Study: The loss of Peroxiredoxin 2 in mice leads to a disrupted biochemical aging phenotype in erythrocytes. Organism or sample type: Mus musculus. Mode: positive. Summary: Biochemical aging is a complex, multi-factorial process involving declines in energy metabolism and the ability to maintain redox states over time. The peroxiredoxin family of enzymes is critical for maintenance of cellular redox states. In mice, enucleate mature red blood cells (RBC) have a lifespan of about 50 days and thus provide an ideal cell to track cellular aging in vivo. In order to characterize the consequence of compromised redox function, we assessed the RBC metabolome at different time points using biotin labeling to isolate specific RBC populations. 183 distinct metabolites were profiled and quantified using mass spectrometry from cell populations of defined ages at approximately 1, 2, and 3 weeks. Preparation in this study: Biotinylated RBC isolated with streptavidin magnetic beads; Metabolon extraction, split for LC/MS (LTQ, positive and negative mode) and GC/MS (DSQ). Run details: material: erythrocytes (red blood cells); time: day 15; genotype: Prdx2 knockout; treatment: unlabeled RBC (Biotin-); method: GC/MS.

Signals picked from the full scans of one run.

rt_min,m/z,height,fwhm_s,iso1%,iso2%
9.42,74.2,1.1e5,2,-,-
9.42,206.6,1.4e5,1,-,-
9.42,84.2,1.3e5,1,-,-
9.42,156.2,1.1e5,2,-,-
9.42,77.1,1.1e5,3,-,-
9.42,148.1,8.8e4,2,-,-
9.43,209.2,1.0e5,6,-,-
9.44,96.2,9.1e4,3,-,-
9.44,66.1,7.0e4,1,-,-
9.46,217.2,2.3e5,1,-,-
9.46,129.2,6.7e4,1,-,-
9.46,218.1,6.3e4,2,-,-
9.47,128.1,1.4e5,1,-,-
9.47,55.0,9.5e4,2,-,-
9.47,191.1,9.9e4,3,-,-
9.51,131.2,6.4e4,2,-,-
9.56,126.2,1.6e5,1,-,-
9.56,319.3,9.4e4,2,-,-
9.56,329.4,6.2e4,2,-,-
9.56,131.2,1.9e5,1,-,-
9.56,155.2,1.8e5,1,-,-
9.56,72.3,1.5e5,2,-,-
9.56,127.5,1.5e5,2,-,-
9.56,145.5,1.4e5,1,-,-
9.56,218.1,1.1e5,2,22,-
9.56,132.0,1.0e5,1,-,-
9.56,301.3,9.5e4,1,25,-
9.56,130.2,9.0e4,2,-,-
9.56,214.2,7.7e4,1,-,-
9.56,71.1,6.9e4,1,-,-
9.56,112.1,6.6e4,2,-,-
9.56,304.2,6.6e4,2,-,-
9.56,188.2,2.5e5,1,-,-
9.56,318.2,2.3e5,1,-,-
9.56,130.7,1.9e5,2,-,-
9.56,202.2,1.9e5,1,-,-
9.56,133.1,1.9e5,1,-,-
9.56,59.1,1.6e5,1,-,-
9.56,211.2,1.4e5,1,-,-
9.56,189.2,1.3e5,1,-,-
9.56,71.8,1.3e5,1,-,-
9.56,191.1,1.3e5,2,-,-
9.56,139.2,1.1e5,1,-,-
9.56,113.2,1.0e5,1,-,-
9.56,200.2,1.0e5,1,-,-
9.56,225.7,9.8e4,1,-,-
9.56,154.2,9.7e4,1,-,-
9.56,217.2,9.1e4,1,-,-
9.56,345.5,8.0e4,1,-,-
9.56,100.1,7.3e4,1,-,-
9.56,76.2,6.3e4,3,-,-
9.56,212.2,6.3e4,1,-,-
9.56,115.2,6.2e4,2,-,-
9.57,146.4,1.5e5,3,-,-
9.57,128.9,9.0e4,1,-,-
9.57,132.7,6.5e4,2,-,-
9.61,146.5,6.5e4,2,-,-
9.62,148.0,9.0e4,2,-,-
9.63,206.6,2.3e5,1,-,-
9.66,146.2,1.2e5,2,-,-
9.66,209.2,7.9e4,3,-,-
9.66,96.2,8.3e4,2,-,-
9.67,190.8,6.4e4,3,-,-
9.67,191.2,7.0e4,2,-,-
9.68,132.9,7.7e4,2,-,-
9.70,280.7,8.3e4,1,-,-
9.71,54.3,2.2e5,1,-,-
9.71,269.2,2.1e5,2,-,-
9.71,127.8,2.1e5,2,-,-
9.71,59.0,2.0e5,2,-,-
9.71,68.1,1.7e5,1,-,-
9.71,170.5,8.1e4,1,-,-
9.71,90.2,6.5e4,1,-,-
9.71,229.4,6.2e4,2,-,-
9.72,71.0,2.9e5,1,-,-
9.72,83.1,2.8e5,1,-,-
9.72,95.2,2.8e5,2,-,-
9.72,143.1,2.4e5,1,-,-
9.72,98.1,2.3e5,1,-,-
9.72,159.0,2.3e5,1,16,-
9.72,185.2,2.2e5,1,-,-
9.72,59.2,2.1e5,2,-,-
9.72,243.4,2.1e5,1,-,-
9.72,187.2,1.9e5,1,17,-
9.72,84.2,1.9e5,2,-,-
9.72,58.1,1.7e5,1,-,-
9.72,111.3,1.7e5,2,-,-
9.72,171.2,1.7e5,1,-,-
9.72,228.3,1.5e5,1,-,-
9.72,96.2,1.4e5,1,-,-
9.72,105.1,1.4e5,1,-,-
9.72,89.1,1.2e5,1,-,-
9.72,60.1,1.2e5,2,-,-
9.72,85.1,1.2e5,1,-,-
9.72,199.2,1.2e5,1,-,-
9.72,82.1,1.1e5,2,-,-
9.72,93.1,1.0e5,1,-,-
9.72,243.0,9.7e4,2,-,-
9.72,125.3,9.2e4,1,-,-
9.72,127.3,9.0e4,2,-,-
